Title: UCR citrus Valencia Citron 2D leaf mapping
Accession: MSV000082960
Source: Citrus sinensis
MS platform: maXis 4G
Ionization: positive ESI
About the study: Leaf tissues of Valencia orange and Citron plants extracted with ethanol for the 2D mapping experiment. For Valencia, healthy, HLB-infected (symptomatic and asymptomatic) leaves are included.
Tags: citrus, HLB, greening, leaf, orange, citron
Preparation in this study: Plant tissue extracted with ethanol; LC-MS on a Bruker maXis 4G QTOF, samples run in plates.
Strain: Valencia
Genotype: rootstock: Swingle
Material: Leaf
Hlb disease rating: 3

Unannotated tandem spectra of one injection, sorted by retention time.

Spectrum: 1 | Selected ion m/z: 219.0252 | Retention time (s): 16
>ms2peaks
104.069: 0.38
116.068: 0.11
117.064: 0.07
120.979: 0.06
121.015: 0.06
125.987: 0.10
143.991: 0.17
160.093: 0.17
176.029: 0.10
199.029: 0.09
200.017: 0.11
200.042: 0.06
209.052: 0.09
219.023: 1.00
$$$$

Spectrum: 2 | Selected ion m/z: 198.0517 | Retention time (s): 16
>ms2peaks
128.018: 0.24
139.015: 0.04
143.027: 0.04
146.032: 0.09
151.034: 0.25
162.010: 0.05
169.045: 0.10
174.023: 0.14
175.035: 0.06
182.035: 0.04
186.043: 0.16
191.037: 0.06
195.053: 0.05
198.050: 1.00
$$$$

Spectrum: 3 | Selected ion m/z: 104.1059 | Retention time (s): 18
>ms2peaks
86.060: 0.03
87.004: 0.02
87.043: 0.11
104.106: 1.00
$$$$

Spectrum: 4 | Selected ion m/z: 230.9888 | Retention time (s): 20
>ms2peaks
111.004: 0.14
142.084: 0.16
143.089: 0.17
166.004: 0.28
171.125: 0.14
175.033: 0.13
176.044: 0.28
180.997: 0.14
184.107: 0.42
209.052: 0.20
212.009: 0.38
229.103: 0.12
229.155: 1.00
230.987: 0.55
$$$$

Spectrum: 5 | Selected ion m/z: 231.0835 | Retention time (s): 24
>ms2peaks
102.052: 0.08
157.991: 0.08
163.042: 0.09
168.100: 0.21
180.018: 0.12
184.102: 0.12
196.063: 0.08
207.045: 0.08
209.057: 0.16
213.002: 0.08
221.033: 0.13
224.055: 0.12
229.088: 0.15
231.082: 1.00
$$$$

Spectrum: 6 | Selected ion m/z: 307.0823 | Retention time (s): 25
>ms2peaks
84.044: 0.29
127.038: 0.27
130.049: 0.57
140.012: 0.11
177.030: 0.16
185.043: 0.09
231.044: 0.33
238.014: 0.11
243.041: 0.10
263.016: 0.13
279.981: 0.09
305.086: 0.17
305.121: 1.00
307.087: 0.59
$$$$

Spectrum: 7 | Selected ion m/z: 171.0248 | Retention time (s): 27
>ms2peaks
85.027: 0.05
102.051: 0.05
107.959: 0.05
110.970: 0.05
124.036: 0.05
126.088: 0.05
142.047: 0.37
143.997: 0.07
146.960: 0.06
150.013: 0.11
154.046: 0.05
168.019: 0.07
168.033: 0.08
171.025: 1.00
$$$$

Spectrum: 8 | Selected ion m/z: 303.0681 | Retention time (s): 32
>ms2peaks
85.026: 0.15
137.030: 0.11
152.047: 0.26
179.058: 0.07
199.072: 0.06
205.046: 0.11
217.017: 0.06
226.011: 0.06
234.985: 0.06
237.022: 0.06
259.096: 0.31
293.090: 0.07
301.103: 0.06
303.065: 1.00
$$$$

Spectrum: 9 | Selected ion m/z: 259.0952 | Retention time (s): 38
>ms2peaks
157.065: 0.03
189.051: 0.07
201.052: 0.08
205.048: 0.09
217.046: 0.06
226.060: 0.04
227.063: 0.06
228.076: 0.04
229.045: 0.13
234.947: 0.04
241.080: 0.04
243.100: 0.05
244.070: 0.04
259.095: 1.00
$$$$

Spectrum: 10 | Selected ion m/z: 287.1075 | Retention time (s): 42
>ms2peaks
139.001: 0.09
142.085: 0.12
146.051: 0.12
153.091: 0.13
210.032: 0.11
219.012: 0.10
229.086: 0.11
231.085: 0.11
240.038: 0.18
240.082: 0.10
245.974: 0.11
246.129: 0.12
259.007: 0.10
287.110: 1.00
$$$$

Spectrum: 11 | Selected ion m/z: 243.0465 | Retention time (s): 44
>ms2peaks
97.027: 0.21
143.047: 0.25
152.058: 0.18
172.089: 0.27
175.037: 0.25
188.065: 0.19
189.052: 1.00
191.001: 0.19
192.964: 0.25
212.073: 0.20
218.978: 0.20
227.000: 0.34
229.085: 0.30
234.040: 0.24
$$$$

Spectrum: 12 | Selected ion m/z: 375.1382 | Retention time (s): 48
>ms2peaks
81.044: 0.17
83.018: 0.11
127.045: 0.25
128.075: 0.11
175.121: 0.10
186.003: 0.11
229.051: 0.11
253.078: 0.35
254.108: 0.10
271.090: 0.37
333.111: 0.19
354.880: 0.17
355.162: 0.12
375.138: 1.00
$$$$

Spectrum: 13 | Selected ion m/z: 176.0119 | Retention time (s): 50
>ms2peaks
84.961: 0.63
106.990: 0.23
115.075: 0.30
128.013: 0.24
128.952: 0.26
132.006: 0.29
138.950: 0.47
147.030: 0.23
150.013: 0.51
156.959: 0.44
157.046: 0.33
157.825: 0.38
158.970: 0.37
176.010: 1.00
$$$$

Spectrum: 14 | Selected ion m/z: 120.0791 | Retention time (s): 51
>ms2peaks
78.985: 0.38
96.992: 0.30
98.987: 0.17
104.994: 0.23
115.007: 0.34
120.080: 1.00
$$$$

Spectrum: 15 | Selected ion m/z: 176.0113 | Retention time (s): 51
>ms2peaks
84.959: 0.31
97.966: 0.15
106.973: 0.19
119.016: 0.17
124.998: 0.23
132.953: 0.13
138.948: 0.18
144.013: 0.22
148.975: 0.18
156.959: 0.55
157.960: 0.14
158.003: 0.70
170.042: 0.18
176.013: 1.00
$$$$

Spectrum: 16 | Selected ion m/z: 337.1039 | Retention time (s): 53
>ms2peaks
116.059: 0.09
127.035: 0.07
163.145: 0.07
175.093: 0.07
208.023: 0.07
232.110: 0.09
279.063: 0.11
279.224: 0.08
312.030: 0.12
314.928: 0.14
317.953: 0.15
319.035: 0.09
327.142: 0.08
337.103: 1.00
$$$$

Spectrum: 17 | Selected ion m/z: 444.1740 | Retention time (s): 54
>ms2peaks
128.048: 0.08
136.061: 1.00
137.059: 0.10
180.086: 0.07
204.982: 0.08
207.105: 0.08
215.052: 0.07
222.078: 0.11
282.112: 0.11
286.939: 0.07
325.038: 0.08
353.048: 0.07
355.091: 0.08
444.173: 0.99
$$$$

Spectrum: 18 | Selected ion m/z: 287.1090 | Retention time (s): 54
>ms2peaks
110.961: 0.08
143.011: 0.11
156.074: 0.11
178.027: 0.08
194.005: 0.09
210.082: 0.08
243.055: 0.11
243.096: 0.13
255.040: 0.10
257.033: 0.15
257.057: 0.08
262.937: 0.09
275.041: 0.20
287.111: 1.00
$$$$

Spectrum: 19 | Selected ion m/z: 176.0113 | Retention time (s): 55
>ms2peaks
105.068: 0.37
125.006: 0.56
145.031: 0.44
146.853: 0.56
151.984: 0.37
158.005: 1.00
158.976: 0.61
$$$$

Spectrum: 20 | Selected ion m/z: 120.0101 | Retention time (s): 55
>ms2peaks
78.985: 0.11
96.993: 0.17
97.008: 0.09
102.015: 0.19
106.037: 0.15
120.009: 1.00
$$$$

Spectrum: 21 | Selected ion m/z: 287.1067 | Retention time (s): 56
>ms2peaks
95.049: 0.09
131.981: 0.11
156.065: 0.16
161.000: 0.10
168.925: 0.12
170.042: 0.10
183.932: 0.10
197.009: 0.12
203.047: 0.10
245.114: 0.09
263.904: 0.13
281.996: 0.13
282.895: 0.10
287.109: 1.00
$$$$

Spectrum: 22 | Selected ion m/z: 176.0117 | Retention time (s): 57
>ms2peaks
84.958: 0.47
125.990: 0.53
148.015: 0.25
149.053: 0.60
150.012: 0.36
157.052: 0.65
158.003: 1.00
160.999: 0.60
161.044: 0.56
167.028: 0.47
$$$$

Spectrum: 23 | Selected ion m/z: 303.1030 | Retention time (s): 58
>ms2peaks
97.027: 0.07
159.001: 0.09
201.962: 0.06
202.022: 0.06
217.059: 0.06
232.988: 0.07
259.098: 0.60
260.095: 0.15
264.906: 0.07
265.113: 0.07
299.044: 0.13
299.195: 0.06
301.115: 0.12
303.103: 1.00
$$$$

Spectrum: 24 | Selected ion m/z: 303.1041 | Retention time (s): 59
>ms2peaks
84.082: 0.02
145.970: 0.02
156.065: 0.03
175.998: 0.03
199.032: 0.03
240.954: 0.03
242.830: 0.03
256.074: 0.03
259.092: 0.11
282.046: 0.04
287.074: 0.03
299.050: 0.05
301.123: 0.13
303.103: 1.00
$$$$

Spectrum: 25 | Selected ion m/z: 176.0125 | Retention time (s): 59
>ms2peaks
87.082: 0.37
112.076: 0.30
118.038: 0.32
122.020: 0.18
135.819: 0.24
138.949: 0.29
143.987: 0.32
150.019: 1.00
152.948: 0.27
158.005: 0.27
158.967: 0.23
159.004: 0.29
170.966: 0.29
176.014: 0.20
$$$$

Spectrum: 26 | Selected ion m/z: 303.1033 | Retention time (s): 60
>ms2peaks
84.958: 0.08
167.979: 0.09
178.050: 0.13
191.024: 0.10
201.167: 0.08
237.034: 0.10
243.103: 0.08
248.052: 0.11
259.102: 0.57
260.077: 0.12
263.903: 0.17
284.085: 0.09
301.124: 0.41
303.103: 1.00
$$$$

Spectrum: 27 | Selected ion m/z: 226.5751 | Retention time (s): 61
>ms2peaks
85.028: 0.59
129.043: 0.33
141.955: 0.36
142.031: 0.33
154.040: 0.38
162.997: 0.51
171.083: 0.34
174.979: 0.44
182.027: 0.34
186.969: 0.44
187.039: 0.69
213.060: 0.43
214.059: 1.00
215.063: 0.79
$$$$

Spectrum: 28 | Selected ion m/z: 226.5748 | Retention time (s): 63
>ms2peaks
139.114: 0.56
144.958: 0.96
159.023: 0.77
159.968: 0.63
160.008: 0.79
173.024: 0.56
175.042: 1.00
184.969: 0.91
190.939: 0.58
200.942: 0.56
207.061: 0.82
208.057: 0.70
209.977: 0.58
215.061: 1.00
$$$$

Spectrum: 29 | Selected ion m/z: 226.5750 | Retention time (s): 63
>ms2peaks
87.043: 0.34
98.973: 0.34
121.026: 0.95
127.039: 0.39
131.044: 0.72
172.980: 0.41
175.038: 1.00
182.935: 0.38
182.980: 0.39
184.968: 0.68
186.930: 0.35
201.092: 0.35
205.033: 0.35
214.046: 0.38
$$$$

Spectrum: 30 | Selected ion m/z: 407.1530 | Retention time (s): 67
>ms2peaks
127.038: 0.12
178.985: 0.06
190.040: 0.06
211.060: 0.06
287.083: 0.06
290.008: 0.06
319.091: 0.06
322.060: 0.06
340.166: 0.09
361.102: 0.07
363.088: 0.13
405.043: 0.06
405.102: 0.15
407.152: 1.00
$$$$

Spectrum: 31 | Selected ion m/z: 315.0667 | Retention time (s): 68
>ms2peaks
97.029: 0.08
105.033: 1.00
123.046: 0.07
149.060: 0.27
153.055: 0.18
177.174: 0.08
180.071: 0.09
195.062: 0.10
226.027: 0.07
233.025: 0.15
234.994: 0.09
254.112: 0.07
297.053: 0.16
315.069: 0.85
$$$$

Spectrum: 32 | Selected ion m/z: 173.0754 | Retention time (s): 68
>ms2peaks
84.091: 0.04
127.068: 1.00
128.061: 0.05
143.983: 0.06
144.089: 0.05
148.019: 0.06
150.013: 0.21
150.072: 0.60
151.079: 0.05
152.013: 0.04
152.063: 0.04
156.966: 0.04
165.072: 0.06
$$$$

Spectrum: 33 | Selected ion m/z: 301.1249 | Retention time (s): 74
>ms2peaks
85.029: 0.10
109.031: 0.05
141.089: 0.07
167.025: 0.06
175.041: 0.11
196.066: 0.07
204.073: 0.06
205.086: 0.06
251.079: 0.06
256.029: 0.08
259.065: 0.06
276.905: 0.05
299.095: 0.09
301.125: 1.00
$$$$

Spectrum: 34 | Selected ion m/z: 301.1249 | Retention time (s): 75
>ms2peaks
119.048: 0.13
133.061: 0.16
139.017: 0.11
147.046: 0.17
155.087: 0.11
163.033: 0.12
171.081: 0.16
185.056: 0.14
259.095: 0.17
269.070: 0.15
281.090: 0.16
281.990: 0.14
283.152: 0.11
301.123: 1.00
$$$$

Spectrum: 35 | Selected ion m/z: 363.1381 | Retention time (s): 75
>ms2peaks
86.034: 0.12
151.038: 0.04
229.048: 0.04
260.114: 0.05
275.072: 0.04
275.105: 0.04
278.110: 0.16
279.103: 0.06
304.092: 0.27
305.088: 0.04
317.117: 0.19
361.109: 1.00
361.166: 0.05
363.134: 0.17
$$$$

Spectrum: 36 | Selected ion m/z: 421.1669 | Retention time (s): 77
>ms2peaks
147.042: 0.13
160.072: 0.06
179.066: 0.05
209.151: 0.11
283.076: 0.06
363.122: 0.09
383.100: 0.07
401.110: 0.05
404.057: 0.05
413.117: 0.06
419.116: 0.05
419.161: 0.15
419.210: 0.05
421.167: 1.00
$$$$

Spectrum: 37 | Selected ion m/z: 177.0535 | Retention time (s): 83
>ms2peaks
84.957: 0.06
106.991: 0.13
117.032: 0.18
117.052: 0.07
125.000: 0.07
145.024: 0.44
149.020: 0.07
149.060: 0.23
150.006: 0.10
157.999: 0.09
158.966: 0.08
159.070: 0.07
159.945: 0.08
177.052: 1.00
$$$$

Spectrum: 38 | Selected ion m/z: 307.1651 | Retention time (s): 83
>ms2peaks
83.046: 0.13
84.080: 0.67
131.049: 0.13
153.006: 0.11
177.058: 0.13
215.140: 0.67
220.993: 0.13
243.104: 0.15
243.173: 0.64
270.146: 0.14
279.024: 0.11
286.056: 0.12
289.115: 0.12
307.168: 1.00
$$$$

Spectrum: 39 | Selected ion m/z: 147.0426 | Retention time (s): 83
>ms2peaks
91.056: 0.11
105.068: 0.05
119.047: 0.23
119.089: 0.07
121.061: 0.07
147.042: 1.00
$$$$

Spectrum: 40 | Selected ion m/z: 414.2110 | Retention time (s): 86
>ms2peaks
85.026: 0.04
121.063: 0.31
122.068: 0.03
127.039: 0.02
136.061: 0.07
152.106: 0.20
153.109: 0.03
177.056: 0.04
227.093: 0.04
396.200: 0.07
397.204: 0.03
412.093: 0.03
412.150: 0.03
414.211: 1.00
$$$$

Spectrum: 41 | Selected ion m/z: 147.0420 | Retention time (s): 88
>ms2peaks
91.053: 0.08
97.007: 0.10
97.910: 0.14
119.053: 0.22
130.005: 0.16
136.950: 0.10
142.984: 0.09
147.044: 1.00
$$$$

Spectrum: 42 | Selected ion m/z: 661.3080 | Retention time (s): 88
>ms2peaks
153.132: 0.06
177.053: 0.25
337.101: 0.06
348.111: 0.10
525.302: 0.09
555.318: 0.08
569.309: 0.06
600.304: 0.07
643.085: 0.06
643.227: 0.07
643.299: 0.88
644.299: 0.24
645.294: 0.06
661.308: 1.00
$$$$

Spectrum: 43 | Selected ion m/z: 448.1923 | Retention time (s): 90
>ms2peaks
97.033: 0.05
133.051: 0.06
167.068: 0.09
177.053: 0.30
181.063: 0.06
259.118: 0.56
260.118: 0.13
284.115: 0.05
302.122: 0.16
303.122: 0.07
319.154: 0.06
406.180: 0.09
409.078: 0.07
448.193: 1.00
$$$$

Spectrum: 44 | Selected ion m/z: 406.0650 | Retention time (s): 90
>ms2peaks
145.027: 0.21
177.053: 1.00
178.056: 0.07
199.036: 0.07
233.026: 0.06
$$$$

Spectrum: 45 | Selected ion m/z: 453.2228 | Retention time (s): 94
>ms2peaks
148.075: 0.13
149.095: 0.04
152.108: 0.03
159.029: 0.05
160.075: 0.40
177.052: 0.11
178.050: 0.21
178.083: 0.09
179.052: 0.04
191.117: 0.10
202.084: 0.03
206.043: 0.22
227.085: 0.04
453.222: 1.00
$$$$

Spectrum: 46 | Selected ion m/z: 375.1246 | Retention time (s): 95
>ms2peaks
127.037: 0.05
147.043: 0.12
177.055: 0.08
205.050: 0.02
221.024: 0.04
251.046: 0.03
263.042: 0.02
289.089: 0.59
290.092: 0.06
328.171: 0.03
373.094: 0.03
373.145: 0.08
373.184: 0.08
375.123: 1.00
$$$$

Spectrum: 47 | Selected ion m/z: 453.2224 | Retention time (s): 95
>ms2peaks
127.040: 0.15
143.005: 0.15
153.126: 0.23
160.076: 0.30
163.072: 0.12
164.953: 0.13
174.057: 0.12
177.049: 0.29
178.052: 0.40
189.037: 0.16
206.044: 0.42
437.108: 0.17
451.108: 0.14
453.220: 1.00
$$$$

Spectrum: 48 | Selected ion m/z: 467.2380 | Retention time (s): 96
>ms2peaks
76.022: 0.04
127.038: 0.05
137.058: 0.08
145.049: 0.07
160.074: 0.20
177.055: 0.04
178.087: 0.06
181.121: 0.05
205.126: 0.04
218.071: 0.05
220.111: 0.05
274.066: 0.05
443.056: 0.07
467.237: 1.00
$$$$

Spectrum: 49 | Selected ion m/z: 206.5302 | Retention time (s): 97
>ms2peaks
105.031: 1.00
106.039: 0.09
116.975: 0.08
125.981: 0.09
132.980: 0.08
134.037: 0.11
147.021: 0.12
150.090: 0.10
161.056: 0.10
162.017: 0.10
177.009: 0.12
192.991: 0.10
202.980: 0.10
204.047: 0.19
$$$$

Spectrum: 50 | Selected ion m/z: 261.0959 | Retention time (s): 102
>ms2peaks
99.043: 1.00
117.051: 0.15
145.045: 0.16
174.968: 0.17
177.053: 0.43
194.053: 0.13
213.975: 0.13
224.138: 0.13
227.067: 0.19
229.054: 0.12
230.050: 0.23
230.811: 0.13
235.198: 0.14
259.092: 0.24
$$$$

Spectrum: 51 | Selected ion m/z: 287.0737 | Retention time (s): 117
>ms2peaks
108.078: 0.10
127.039: 0.19
157.092: 0.11
177.005: 0.17
184.103: 0.11
214.044: 0.16
215.088: 0.12
226.037: 0.11
229.086: 0.15
265.061: 0.24
266.085: 0.10
276.100: 0.12
283.086: 0.14
287.074: 1.00
$$$$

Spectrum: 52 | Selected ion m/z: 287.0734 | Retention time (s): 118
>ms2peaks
175.115: 0.09
176.069: 0.09
177.056: 0.11
212.042: 0.08
216.981: 0.10
224.001: 0.10
243.085: 0.10
253.057: 0.09
263.046: 0.09
265.084: 0.16
266.049: 0.09
269.128: 0.16
274.094: 0.09
287.073: 1.00
$$$$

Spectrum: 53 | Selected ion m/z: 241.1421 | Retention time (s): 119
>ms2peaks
81.069: 0.13
121.061: 0.34
121.097: 0.16
125.060: 0.37
137.091: 0.13
149.055: 0.14
156.056: 0.13
167.070: 0.45
176.992: 0.20
191.057: 0.15
201.044: 0.17
213.052: 0.13
221.072: 0.16
230.078: 1.00
$$$$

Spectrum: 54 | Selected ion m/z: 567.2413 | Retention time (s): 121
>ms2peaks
259.118: 0.42
277.126: 0.06
284.113: 0.08
301.138: 0.04
302.121: 0.13
379.163: 0.06
421.179: 0.05
439.183: 0.18
440.179: 0.04
463.197: 0.12
481.204: 0.76
482.204: 0.13
483.212: 0.04
567.238: 1.00
$$$$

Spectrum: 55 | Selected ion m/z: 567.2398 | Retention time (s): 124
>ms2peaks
103.041: 0.19
127.034: 0.24
213.078: 0.19
227.161: 0.20
259.120: 0.40
260.123: 0.19
299.115: 0.26
302.118: 0.22
329.121: 0.23
367.144: 0.21
439.180: 0.27
481.201: 0.75
565.208: 0.25
567.234: 1.00
$$$$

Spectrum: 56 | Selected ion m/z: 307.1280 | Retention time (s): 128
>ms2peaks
169.030: 0.08
202.088: 0.10
208.053: 0.14
219.014: 0.10
227.073: 0.11
231.073: 0.11
247.106: 0.13
265.114: 0.16
272.084: 0.14
274.085: 0.11
283.909: 0.10
305.128: 0.15
305.336: 0.09
307.130: 1.00
$$$$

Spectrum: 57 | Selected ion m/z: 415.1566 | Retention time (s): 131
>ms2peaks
105.015: 0.19
125.058: 0.12
127.036: 0.17
128.068: 0.20
147.051: 0.10
149.094: 1.00
150.100: 0.16
167.105: 0.11
188.087: 0.37
189.093: 0.12
406.148: 0.10
413.146: 0.13
413.212: 0.14
415.162: 0.30
$$$$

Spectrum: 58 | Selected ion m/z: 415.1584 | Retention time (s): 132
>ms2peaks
83.040: 0.14
130.062: 0.18
149.095: 0.74
151.113: 0.14
167.106: 0.21
189.098: 0.19
239.091: 0.14
251.126: 0.15
275.129: 0.14
317.064: 0.22
409.055: 0.14
413.139: 1.00
413.213: 0.50
415.160: 0.65
$$$$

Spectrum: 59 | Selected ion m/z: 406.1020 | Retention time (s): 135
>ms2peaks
85.026: 0.12
147.067: 0.05
219.017: 0.05
225.126: 0.05
237.028: 0.06
261.054: 0.11
264.056: 0.05
304.079: 0.05
325.071: 0.07
333.072: 0.11
334.081: 0.06
377.056: 0.17
395.063: 0.18
406.102: 1.00
$$$$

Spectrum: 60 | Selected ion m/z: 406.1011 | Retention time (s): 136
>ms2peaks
85.027: 0.22
145.045: 0.19
153.018: 0.23
157.126: 0.19
177.051: 0.16
209.146: 0.19
210.021: 0.14
237.039: 0.15
261.054: 0.15
325.069: 0.23
344.025: 0.24
377.050: 0.15
395.057: 0.26
406.101: 1.00
$$$$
